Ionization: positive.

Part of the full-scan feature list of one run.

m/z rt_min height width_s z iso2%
222.069 1.50 2.7e1 3 - -
673.192 1.50 2.6e1 3 - -
322.601 1.50 2.3e1 4 - -
780.890 1.50 6.1e0 3 - -
215.019 1.51 4.3e1 4 - -
107.075 1.51 6.2e0 3 - -
229.162 1.51 3.3e1 3 - -
104.111 1.51 1.6e1 8 - -
381.077 1.51 1.3e1 5 - -
288.982 1.51 6.1e0 2 - -
201.964 1.52 3.1e1 4 - -
278.574 1.52 6.1e0 5 - -
360.160 1.52 5.1e0 6 - -
115.045 1.53 6.1e0 3 - -
188.100 1.55 1.2e1 3 - -
186.962 1.55 8.7e0 5 - -
187.955 1.56 4.1e0 4 - -
101.034 1.56 4.1e0 5 - -
148.061 1.58 8.1e0 5 - -
117.938 1.58 6.1e0 4 - -
130.056 1.59 3.3e1 5 - -
155.007 1.59 2.7e1 17 - -
130.975 1.59 1.8e1 6 - -
201.015 1.59 9.1e0 6 - -
193.928 1.60 5.1e0 5 - -
102.094 1.61 2.2e1 4 - -
120.074 1.61 4.1e0 4 - -
211.974 1.63 1.5e1 4 - -
149.957 1.63 9.1e0 4 - -
514.146 1.63 7.1e0 5 - -
101.971 1.63 4.1e0 3 - -
158.966 1.64 2.6e1 9 - -
185.963 1.64 1.7e1 6 - -
182.082 1.64 8.4e0 3 - -
129.019 1.66 1.2e1 2 - -
117.942 1.66 1.0e1 3 - -
107.074 1.66 8.1e0 4 - -
292.032 1.66 4.1e0 6 - -
121.071 1.67 1.5e1 6 - -
292.137 1.67 9.2e0 3 - -
114.974 1.67 1.1e1 5 - -
338.119 1.67 4.1e0 7 - -
524.215 1.68 7.1e0 4 - -
142.964 1.68 6.1e0 6 - -
427.115 1.68 5.1e0 5 - -
241.889 1.69 6.1e0 5 - -
182.086 1.70 1.9e1 5 - -
121.066 1.70 1.7e1 6 - -
127.040 1.71 9.1e0 5 - -
143.036 1.71 6.3e0 4 - -
297.095 1.71 6.1e0 8 - -
263.968 1.71 5.1e0 5 - -
147.049 1.72 1.0e1 3 - -
139.003 1.72 7.1e0 5 - -
153.085 1.73 5.1e0 6 - -
118.952 1.73 8.1e0 4 - -
101.968 1.74 5.1e0 5 - -
245.002 1.75 8.8e0 6 - -
130.970 1.76 2.2e1 7 - -
140.958 1.76 5.1e0 3 - -
197.909 1.76 5.1e0 6 - -
102.058 1.76 4.1e0 6 - -
139.021 1.78 9.1e0 4 - -
185.990 1.78 1.2e1 7 - -
118.090 1.78 4.1e0 4 - -
348.078 1.79 1.5e1 5 - -
241.891 1.79 5.1e0 4 - -
174.041 1.80 5.1e0 2 - -
643.188 1.81 3.6e1 5 - -
313.582 1.81 6.1e0 5 - -
330.067 1.83 2.4e1 3 - -
158.005 1.83 6.5e0 3 - -
645.152 1.83 4.1e0 3 - -
186.967 1.83 1.3e1 8 - -
144.961 1.83 4.1e0 5 - -
387.992 1.84 5.1e0 5 - -
149.953 1.84 4.1e0 4 - -
158.968 1.85 3.2e1 5 - -
148.058 1.87 8.0e0 3 - -
319.989 1.87 7.6e0 2 - -
115.968 1.87 5.1e0 4 - -
143.044 1.87 4.1e0 4 - -
538.140 1.88 3.3e1 3 - -
119.052 1.88 2.4e1 3 - -
276.070 1.88 1.0e1 4 - -
102.025 1.88 7.1e0 6 - -
130.054 1.89 4.3e1 5 - -
346.066 1.89 4.2e1 3 - -
298.575 1.89 3.6e1 3 - -
275.576 1.89 3.1e1 3 - -
299.071 1.89 1.0e1 2 - -
364.052 1.89 7.1e0 3 - -
152.063 1.89 1.9e1 2 - -
104.113 1.89 5.1e0 7 - -
187.004 1.90 7.1e0 5 - -
159.032 1.92 1.4e1 4 - -
205.043 1.94 3.4e1 3 - -
169.021 1.94 2.4e1 4 - -
114.975 1.94 9.1e0 2 - -
194.122 1.94 5.1e0 5 - -
